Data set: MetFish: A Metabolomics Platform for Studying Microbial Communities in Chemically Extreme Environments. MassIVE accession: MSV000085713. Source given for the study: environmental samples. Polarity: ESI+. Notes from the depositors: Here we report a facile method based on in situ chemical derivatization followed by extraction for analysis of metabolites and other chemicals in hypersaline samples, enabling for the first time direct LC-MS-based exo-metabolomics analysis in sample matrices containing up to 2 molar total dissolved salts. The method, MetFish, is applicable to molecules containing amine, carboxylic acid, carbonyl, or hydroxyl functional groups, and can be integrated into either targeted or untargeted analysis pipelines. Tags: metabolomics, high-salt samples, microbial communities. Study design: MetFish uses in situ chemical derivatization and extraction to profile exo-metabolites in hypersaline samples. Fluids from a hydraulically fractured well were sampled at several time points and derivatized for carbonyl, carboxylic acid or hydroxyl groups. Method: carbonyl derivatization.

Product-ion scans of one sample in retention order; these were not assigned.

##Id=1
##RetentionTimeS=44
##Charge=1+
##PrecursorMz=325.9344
peak_mz Relative
115.9577 10000
117.9547 4678
133.9681 2778
135.9651 1322
74.9315 1260
156.9840 905
163.9004 901
122.8741 861
76.9285 566
158.9811 507
97.9919 500

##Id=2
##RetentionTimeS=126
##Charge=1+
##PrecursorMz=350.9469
peak_mz Relative
189.0434 10000
225.0200 9565
207.0540 9062
163.0279 1011
145.0171 716
226.0244 401

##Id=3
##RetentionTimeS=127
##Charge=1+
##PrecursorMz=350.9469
peak_mz Relative
189.0434 10000
225.0201 9780
207.0540 9604
163.0278 1350
145.0172 771

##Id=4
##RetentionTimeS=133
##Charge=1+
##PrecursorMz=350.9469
peak_mz Relative
189.0433 10000
225.0199 9902
207.0539 9048
163.0277 1133
145.0171 823
243.0304 444

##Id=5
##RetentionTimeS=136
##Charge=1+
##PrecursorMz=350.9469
peak_mz Relative
189.0433 10000
225.0199 9673
207.0539 9551
163.0276 858
145.0174 770

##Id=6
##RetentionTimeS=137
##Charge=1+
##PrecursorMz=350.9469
peak_mz Relative
189.0433 10000
207.0539 9180
225.0199 9009
163.0276 995
145.0170 697
208.0569 401

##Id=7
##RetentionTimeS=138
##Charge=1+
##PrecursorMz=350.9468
peak_mz Relative
189.0433 10000
225.0199 9087
207.0539 9004
163.0276 1102
145.0171 807
243.0303 471
226.0231 457

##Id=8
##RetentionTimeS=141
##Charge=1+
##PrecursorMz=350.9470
peak_mz Relative
189.0434 10000
225.0200 9170
207.0539 8872
163.0278 1045
145.0171 820

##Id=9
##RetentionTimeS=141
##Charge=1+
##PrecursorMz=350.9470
peak_mz Relative
189.0434 10000
225.0200 9360
207.0539 8589
163.0278 996
145.0173 717

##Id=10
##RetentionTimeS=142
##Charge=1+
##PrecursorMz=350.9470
peak_mz Relative
189.0434 10000
207.0540 9775
225.0200 9175
163.0278 1031
145.0172 709
243.0312 451
226.0237 414

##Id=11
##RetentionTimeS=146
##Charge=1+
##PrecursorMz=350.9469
peak_mz Relative
189.0433 10000
207.0539 8823
225.0199 8730
163.0277 1123
145.0173 827
243.0309 438

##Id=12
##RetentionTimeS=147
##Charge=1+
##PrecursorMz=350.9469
peak_mz Relative
189.0434 10000
207.0540 9287
225.0200 8257
163.0278 1082
145.0170 745

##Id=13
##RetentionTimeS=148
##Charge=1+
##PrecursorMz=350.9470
peak_mz Relative
189.0433 10000
225.0199 9556
207.0539 8457
163.0276 1000
145.0172 703

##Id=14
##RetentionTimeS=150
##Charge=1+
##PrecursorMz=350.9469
peak_mz Relative
189.0433 10000
207.0539 9160
225.0199 8950
163.0276 941
145.0175 785

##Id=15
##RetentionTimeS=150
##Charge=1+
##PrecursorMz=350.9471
peak_mz Relative
189.0433 10000
225.0200 9673
207.0539 9336
163.0276 947
145.0173 634
243.0306 431

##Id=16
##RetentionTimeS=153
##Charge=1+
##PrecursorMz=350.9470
peak_mz Relative
189.0433 10000
207.0539 9624
225.0199 9404
163.0275 1010
145.0170 883
243.0302 439
226.0229 401

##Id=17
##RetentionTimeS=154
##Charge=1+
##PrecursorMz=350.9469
peak_mz Relative
189.0433 10000
207.0539 9995
225.0199 9673
163.0276 1165
145.0169 839

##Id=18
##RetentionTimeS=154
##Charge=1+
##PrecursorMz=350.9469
peak_mz Relative
189.0433 10000
225.0199 9990
207.0539 9868
163.0277 1060
145.0173 777
208.0571 401

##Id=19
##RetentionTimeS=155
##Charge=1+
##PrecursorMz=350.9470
peak_mz Relative
189.0434 10000
225.0200 9790
207.0539 9761
163.0276 988
145.0172 792
243.0310 469

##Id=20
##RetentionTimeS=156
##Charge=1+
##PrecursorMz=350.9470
peak_mz Relative
189.0434 10000
207.0540 9678
225.0201 9019
163.0280 1011
145.0171 808

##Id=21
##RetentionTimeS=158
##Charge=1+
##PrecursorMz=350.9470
peak_mz Relative
189.0434 10000
207.0539 8784
225.0199 8657
163.0276 1036
145.0169 818
243.0305 468

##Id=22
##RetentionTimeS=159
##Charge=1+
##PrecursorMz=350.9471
peak_mz Relative
225.0199 10000
189.0433 9917
207.0539 8823
163.0275 1063
145.0170 850
226.0235 434
243.0307 433

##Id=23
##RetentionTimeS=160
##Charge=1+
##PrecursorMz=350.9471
peak_mz Relative
189.0433 10000
225.0200 9590
207.0539 8945
163.0278 1120
145.0172 963

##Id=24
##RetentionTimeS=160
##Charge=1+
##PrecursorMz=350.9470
peak_mz Relative
225.0199 10000
189.0433 9922
207.0539 9351
163.0279 1000
145.0175 829

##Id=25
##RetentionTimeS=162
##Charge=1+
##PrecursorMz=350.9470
peak_mz Relative
189.0434 10000
207.0539 9839
225.0200 9419
163.0277 1262
145.0171 825
190.0469 441

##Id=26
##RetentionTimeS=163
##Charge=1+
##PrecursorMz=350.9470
peak_mz Relative
189.0433 10000
225.0199 9697
207.0539 8862
163.0277 1001
145.0171 649
243.0310 415

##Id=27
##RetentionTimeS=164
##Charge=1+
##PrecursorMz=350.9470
peak_mz Relative
189.0434 10000
207.0540 9663
225.0200 9346
163.0277 1049
145.0171 760

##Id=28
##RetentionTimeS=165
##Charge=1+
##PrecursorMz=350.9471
peak_mz Relative
189.0433 10000
207.0539 9097
225.0200 9009
163.0276 1216
145.0173 700

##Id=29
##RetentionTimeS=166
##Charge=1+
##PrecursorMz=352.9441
peak_mz Relative
189.0434 10000
207.0539 9248
225.0200 6504
227.0168 3127
163.0276 1106
145.0172 918
190.0469 598
208.0575 551
226.0240 459

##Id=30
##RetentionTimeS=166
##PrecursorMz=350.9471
peak_mz Relative
225.0200 10000
189.0433 6372
207.0539 5166

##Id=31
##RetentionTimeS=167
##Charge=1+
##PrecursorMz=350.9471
peak_mz Relative
189.0433 10000
225.0199 9639
207.0538 9595
163.0276 906
145.0172 715

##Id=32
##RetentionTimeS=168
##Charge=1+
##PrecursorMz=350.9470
peak_mz Relative
189.0433 10000
225.0200 9360
207.0539 8828
163.0277 1121
145.0172 900
243.0310 430

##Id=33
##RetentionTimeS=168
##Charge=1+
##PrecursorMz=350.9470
peak_mz Relative
189.0433 10000
225.0199 9351
207.0539 8740
163.0277 1138
145.0173 923
243.0300 508
226.0226 411

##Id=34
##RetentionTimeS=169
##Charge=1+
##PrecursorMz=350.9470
peak_mz Relative
207.0539 10000
189.0434 9941
225.0200 9102
163.0277 942
145.0171 644
243.0309 453

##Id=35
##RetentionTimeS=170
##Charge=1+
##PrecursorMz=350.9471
peak_mz Relative
189.0433 10000
225.0199 9272
207.0539 9243
163.0277 919
145.0171 652

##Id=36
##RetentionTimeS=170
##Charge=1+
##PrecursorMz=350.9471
peak_mz Relative
189.0434 10000
225.0199 9771
207.0539 9556
163.0276 1143
145.0171 729

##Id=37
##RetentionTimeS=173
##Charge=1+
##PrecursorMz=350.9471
peak_mz Relative
189.0433 10000
225.0199 9546
207.0539 9429
163.0277 943
145.0172 784
243.0312 465

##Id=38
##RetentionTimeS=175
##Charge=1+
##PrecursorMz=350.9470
peak_mz Relative
189.0433 10000
225.0199 9946
207.0539 9800
163.0276 1255
145.0170 801

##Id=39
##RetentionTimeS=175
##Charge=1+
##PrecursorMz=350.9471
peak_mz Relative
189.0433 10000
207.0539 8979
225.0199 8950
163.0278 953
145.0171 790
243.0303 440

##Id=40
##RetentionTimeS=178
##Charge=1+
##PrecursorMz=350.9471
peak_mz Relative
189.0433 10000
225.0199 9692
207.0538 9111
163.0275 1119
145.0172 730
243.0316 411

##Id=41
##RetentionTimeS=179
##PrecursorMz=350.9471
peak_mz Relative
225.0199 10000
189.0433 5879
207.0539 5122

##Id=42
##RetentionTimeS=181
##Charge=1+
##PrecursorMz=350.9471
peak_mz Relative
189.0433 10000
225.0199 9990
207.0539 9526
163.0276 1257
145.0172 660
243.0308 521

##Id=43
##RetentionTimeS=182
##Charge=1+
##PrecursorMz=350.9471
peak_mz Relative
189.0434 10000
225.0200 9336
207.0539 9126
163.0275 931
145.0172 697

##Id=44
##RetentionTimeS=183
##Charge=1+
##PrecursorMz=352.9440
peak_mz Relative
189.0433 10000
207.0539 9639
225.0200 6035
227.0169 2998
163.0277 1177
145.0172 775
190.0468 667
208.0571 646
226.0231 401

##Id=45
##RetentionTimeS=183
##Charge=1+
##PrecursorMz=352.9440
peak_mz Relative
189.0433 10000
207.0539 9224
225.0200 6118
227.0169 2891
163.0276 1150
145.0173 913
190.0469 657
208.0581 616
226.0234 444

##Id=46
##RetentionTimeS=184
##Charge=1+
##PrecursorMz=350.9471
peak_mz Relative
189.0434 10000
225.0200 9097
207.0539 9048
163.0276 1152
145.0172 837
243.0302 517
190.0471 405

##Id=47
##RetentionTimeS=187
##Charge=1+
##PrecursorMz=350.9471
peak_mz Relative
189.0434 10000
225.0199 9312
207.0539 9014
163.0276 986
145.0173 758
243.0310 418

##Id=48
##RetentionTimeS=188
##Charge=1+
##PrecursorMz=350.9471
peak_mz Relative
207.0539 10000
225.0199 9775
189.0433 9429
163.0278 1082
145.0171 726
243.0312 441

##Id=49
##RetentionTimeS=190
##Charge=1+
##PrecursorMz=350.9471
peak_mz Relative
189.0433 10000
225.0199 9741
207.0539 9521
163.0275 1019
145.0172 577
243.0312 493
226.0230 435

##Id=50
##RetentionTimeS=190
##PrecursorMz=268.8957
peak_mz Relative
251.0608 10000
78.9976 9517
114.9739 3994
132.9399 3240
96.9636 2566
252.0643 1722
106.9922 812
186.0914 803
142.9685 685
60.9871 604
124.9582 497
250.0540 424

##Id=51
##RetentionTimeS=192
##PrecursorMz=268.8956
peak_mz Relative
251.0609 10000
78.9976 8950
114.9740 3696
132.9399 3323
96.9636 2385
252.0641 1669
186.0913 761
106.9923 664
142.9687 617
60.9871 572
124.9580 477
250.0528 427

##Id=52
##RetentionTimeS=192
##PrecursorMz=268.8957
peak_mz Relative
78.9976 10000
251.0609 9409
114.9739 3577
132.9399 3306
96.9636 2690
252.0641 1587
106.9922 903
60.9871 670
186.0915 594
142.9687 591
124.9579 537
250.0532 486

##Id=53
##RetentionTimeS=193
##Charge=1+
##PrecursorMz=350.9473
peak_mz Relative
189.0434 10000
225.0200 9482
207.0540 9346
163.0278 1022
145.0173 889
243.0316 471

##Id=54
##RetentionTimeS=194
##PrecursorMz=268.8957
peak_mz Relative
251.0608 10000
78.9976 7969
114.9739 3396
132.9398 2979
96.9636 2185
252.0641 1576
186.0909 710
60.9871 662
106.9923 589
142.9684 583
250.0536 557

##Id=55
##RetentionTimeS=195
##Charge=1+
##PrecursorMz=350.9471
peak_mz Relative
189.0434 10000
225.0199 9727
207.0539 9316
163.0279 1146
145.0171 839
243.0306 456

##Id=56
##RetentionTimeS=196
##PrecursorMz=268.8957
peak_mz Relative
251.0608 10000
78.9976 9736
114.9739 3909
132.9399 3076
96.9636 2622
252.0643 1688
106.9923 717
60.9871 697
142.9688 666
186.0914 622
124.9582 480

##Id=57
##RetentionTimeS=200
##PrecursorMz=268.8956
peak_mz Relative
78.9975 10000
251.0608 9785
114.9739 4023
132.9398 3491
96.9635 3005
252.0640 1643
106.9921 837
60.9872 792
142.9686 717
186.0911 590
250.0534 485
124.9583 406

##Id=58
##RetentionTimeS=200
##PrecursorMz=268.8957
peak_mz Relative
251.0609 10000
78.9976 9307
114.9740 3862
132.9399 3232
96.9636 2419
252.0640 1677
60.9871 698
142.9685 679
106.9921 677
186.0920 541
124.9583 516

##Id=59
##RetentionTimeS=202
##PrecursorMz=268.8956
peak_mz Relative
78.9976 10000
251.0608 9233
114.9739 3916
132.9398 2983
96.9636 2505
252.0638 1715
106.9922 787
142.9688 782
60.9871 696
186.0914 637
124.9583 622

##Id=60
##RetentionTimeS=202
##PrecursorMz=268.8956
peak_mz Relative
251.0608 10000
78.9975 8472
114.9739 3188
132.9398 2710
96.9635 2651
252.0641 1724
106.9920 791
186.0914 756
60.9871 663
142.9686 533
124.9578 457

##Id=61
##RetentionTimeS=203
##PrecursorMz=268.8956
peak_mz Relative
251.0609 10000
78.9976 8726
114.9739 3154
132.9398 2827
96.9636 2600
252.0640 1621
60.9871 740
106.9922 721
186.0915 678
124.9583 555
142.9685 544
250.0536 425

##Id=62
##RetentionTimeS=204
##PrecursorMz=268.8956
peak_mz Relative
251.0609 10000
78.9976 8892
114.9739 3740
132.9399 2737
96.9635 2588
252.0640 1646
106.9921 759
60.9871 687
186.0913 600
142.9687 579
124.9585 540

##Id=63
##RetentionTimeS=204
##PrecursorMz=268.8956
peak_mz Relative
251.0610 10000
78.9976 9409
114.9740 3867
132.9399 3042
96.9636 2471
252.0643 1547
106.9922 826
186.0915 670
60.9871 635
142.9689 609
124.9580 525
